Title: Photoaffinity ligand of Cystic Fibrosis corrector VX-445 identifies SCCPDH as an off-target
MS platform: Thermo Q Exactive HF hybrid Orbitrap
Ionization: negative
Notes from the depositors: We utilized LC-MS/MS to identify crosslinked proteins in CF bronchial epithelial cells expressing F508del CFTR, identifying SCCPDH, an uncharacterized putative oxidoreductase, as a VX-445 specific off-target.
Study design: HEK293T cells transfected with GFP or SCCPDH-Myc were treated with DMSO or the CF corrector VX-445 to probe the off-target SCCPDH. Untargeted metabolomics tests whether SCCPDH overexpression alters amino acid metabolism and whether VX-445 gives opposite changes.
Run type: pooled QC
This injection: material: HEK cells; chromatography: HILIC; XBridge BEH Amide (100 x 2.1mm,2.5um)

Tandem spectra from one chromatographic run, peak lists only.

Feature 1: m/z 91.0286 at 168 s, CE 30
# dominant (above 50% of base peak)
91.0289
# minor (4-15%)
87.9447 87.7819 55.4112

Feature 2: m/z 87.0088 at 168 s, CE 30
# dominant (above 50% of base peak)
87.0091
# major (15-50%)
82.9925 74.6196

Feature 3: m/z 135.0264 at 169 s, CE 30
# dominant (above 50% of base peak)
115.0201
# minor (4-15%)
132.9417 108.0388 78.0779

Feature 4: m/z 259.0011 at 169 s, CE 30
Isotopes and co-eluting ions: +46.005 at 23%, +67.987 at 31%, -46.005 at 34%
# dominant (above 50% of base peak)
259.0016 238.9933 210.8359 174.9987 154.9925
# major (15-50%)
254.9653 230.9858 218.9863 192.9890

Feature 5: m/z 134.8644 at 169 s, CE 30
# dominant (above 50% of base peak)
134.8646
# major (15-50%)
115.0199
# trace (below 4%)
63.0137

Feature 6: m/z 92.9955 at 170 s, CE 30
# dominant (above 50% of base peak)
92.9956
# minor (4-15%)
87.9332 65.0140

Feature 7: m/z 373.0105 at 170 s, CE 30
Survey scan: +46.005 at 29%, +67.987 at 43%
# dominant (above 50% of base peak)
248.9963 228.9902
# major (15-50%)
355.8260 269.7718 269.0013 194.0313 147.8779 80.0993 63.0340 62.9977

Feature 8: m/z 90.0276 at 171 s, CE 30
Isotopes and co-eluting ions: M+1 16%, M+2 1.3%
# dominant (above 50% of base peak)
90.0278
# trace (below 4%)
72.0171 56.9535

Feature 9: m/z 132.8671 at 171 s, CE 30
# dominant (above 50% of base peak)
132.8672
# trace (below 4%)
118.4225 76.2514 61.5954

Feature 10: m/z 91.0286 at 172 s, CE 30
# dominant (above 50% of base peak)
91.0288
# minor (4-15%)
77.2938 65.4981 65.4425 60.2696 50.0034

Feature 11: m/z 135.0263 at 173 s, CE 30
# dominant (above 50% of base peak)
115.0201
# major (15-50%)
108.0392
# minor (4-15%)
81.9111 66.9987 56.0479

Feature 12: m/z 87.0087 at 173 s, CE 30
# dominant (above 50% of base peak)
87.0084 75.2696

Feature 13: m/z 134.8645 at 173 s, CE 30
# dominant (above 50% of base peak)
134.8647
# major (15-50%)
115.0200
# trace (below 4%)
112.8474 108.0393 66.9989 51.0457

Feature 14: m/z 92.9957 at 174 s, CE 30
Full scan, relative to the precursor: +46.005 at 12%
# dominant (above 50% of base peak)
92.9957
# minor (4-15%)
65.0145 61.0689

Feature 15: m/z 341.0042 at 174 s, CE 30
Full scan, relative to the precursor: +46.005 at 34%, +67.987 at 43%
# dominant (above 50% of base peak)
236.9952 216.9891
# major (15-50%)
320.9865 303.3568 247.8826 179.0920

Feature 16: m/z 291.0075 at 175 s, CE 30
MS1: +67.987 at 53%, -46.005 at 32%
# dominant (above 50% of base peak)
210.2305 210.2092 186.9985 178.9200
# major (15-50%)
250.9936 207.0040 194.2155 166.9922 138.0144

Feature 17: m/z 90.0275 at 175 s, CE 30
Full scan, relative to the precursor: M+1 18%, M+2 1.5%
# dominant (above 50% of base peak)
90.0277
# minor (4-15%)
72.0171
# trace (below 4%)
88.0122 87.0921

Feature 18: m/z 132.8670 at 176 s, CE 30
# dominant (above 50% of base peak)
132.8670
# trace (below 4%)
93.1137 62.9707 53.9474

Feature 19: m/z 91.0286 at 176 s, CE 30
# dominant (above 50% of base peak)
91.0289
# minor (4-15%)
65.4616 60.9485

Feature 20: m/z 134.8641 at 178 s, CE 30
# dominant (above 50% of base peak)
134.8646
# major (15-50%)
115.0198 92.0254
# minor (4-15%)
108.0394
# trace (below 4%)
123.8971 94.9936 93.0284

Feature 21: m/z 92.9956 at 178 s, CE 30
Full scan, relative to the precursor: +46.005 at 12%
# dominant (above 50% of base peak)
92.9957
# minor (4-15%)
85.0632 65.0146 54.5650

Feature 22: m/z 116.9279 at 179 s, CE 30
# dominant (above 50% of base peak)
116.9278
# major (15-50%)
99.9259
# minor (4-15%)
106.9616 92.0999 73.0296 55.0371
# trace (below 4%)
52.0801

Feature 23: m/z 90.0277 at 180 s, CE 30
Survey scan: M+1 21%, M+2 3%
# dominant (above 50% of base peak)
90.0278
# minor (4-15%)
66.2398
# trace (below 4%)
76.3030 55.8667

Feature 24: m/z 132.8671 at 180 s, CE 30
# dominant (above 50% of base peak)
132.8673
# trace (below 4%)
55.7306

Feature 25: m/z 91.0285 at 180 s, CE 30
# dominant (above 50% of base peak)
91.0292
# major (15-50%)
61.3689
# minor (4-15%)
89.0199 76.6304 75.5909 68.3155 57.3059 53.6644 51.0379

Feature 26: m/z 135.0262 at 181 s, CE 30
# dominant (above 50% of base peak)
115.0203 92.0257
# minor (4-15%)
108.0394 66.9989 65.0146

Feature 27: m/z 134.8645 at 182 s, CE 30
# dominant (above 50% of base peak)
134.8647
# major (15-50%)
115.0198 92.0256
# trace (below 4%)
108.0395

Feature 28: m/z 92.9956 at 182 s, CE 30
# dominant (above 50% of base peak)
92.9957
# minor (4-15%)
70.5431 65.0142 59.8072

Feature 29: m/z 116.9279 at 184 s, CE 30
# dominant (above 50% of base peak)
116.9278
# major (15-50%)
99.9256
# minor (4-15%)
73.0295

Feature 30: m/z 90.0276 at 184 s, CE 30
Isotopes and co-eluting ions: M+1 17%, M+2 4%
# dominant (above 50% of base peak)
90.0278
# minor (4-15%)
55.8112
# trace (below 4%)
59.0046
